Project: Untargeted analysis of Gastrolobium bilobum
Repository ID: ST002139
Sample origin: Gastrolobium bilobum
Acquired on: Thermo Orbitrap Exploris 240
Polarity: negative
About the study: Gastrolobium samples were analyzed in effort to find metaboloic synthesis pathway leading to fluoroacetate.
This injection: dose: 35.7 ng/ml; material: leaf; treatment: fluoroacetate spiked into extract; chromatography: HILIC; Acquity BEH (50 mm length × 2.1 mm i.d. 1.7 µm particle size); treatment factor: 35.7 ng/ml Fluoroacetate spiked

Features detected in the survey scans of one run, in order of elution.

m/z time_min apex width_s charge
120.0316 0.73 1.6e5 2 -
263.0020 0.73 1.6e5 5 -
233.9365 0.73 1.1e5 17 -
312.9990 0.73 4.9e4 4 -
340.1250 0.73 6.4e4 3 -
390.8704 0.74 8.7e4 27 1
422.1669 0.74 8.5e4 2 -
184.9854 0.74 6.7e4 4 -
93.0079 0.74 4.1e5 4 -
423.1609 0.74 1.2e5 3 -
162.0853 0.74 5.8e4 5 -
313.1059 0.74 5.1e4 1 -
418.0992 0.75 1.6e5 4 -
165.0226 0.75 8.3e4 23 -
187.0612 0.75 3.0e5 2 1
168.9894 0.75 5.7e4 4 -
181.0717 0.75 8.4e4 3 -
464.1775 0.75 5.6e4 6 -
355.1035 0.76 1.4e5 3 -
161.9136 0.76 4.6e4 7 -
336.0856 0.76 8.7e4 3 -
244.0045 0.76 5.4e4 3 -
311.0985 0.76 4.4e4 3 -
267.9529 0.76 4.9e4 12 -
253.0678 0.77 6.8e4 4 -
177.9032 0.77 5.7e4 8 -
342.8772 0.77 6.3e4 1 -
197.9632 0.77 1.7e5 20 -
363.1047 0.77 1.1e5 3 -
167.8367 0.77 7.0e4 9 -
182.8966 0.77 4.9e4 8 -
173.0455 0.77 1.5e5 3 -
169.8340 0.77 9.0e4 9 -
326.9034 0.77 8.2e4 5 -
236.0413 0.77 4.8e4 2 -
177.0228 0.77 4.6e4 4 -
91.0241 0.77 4.5e4 2 -
231.9442 0.78 8.7e4 1 -
164.8361 0.78 8.0e4 9 -
346.1144 0.78 2.2e5 4 -
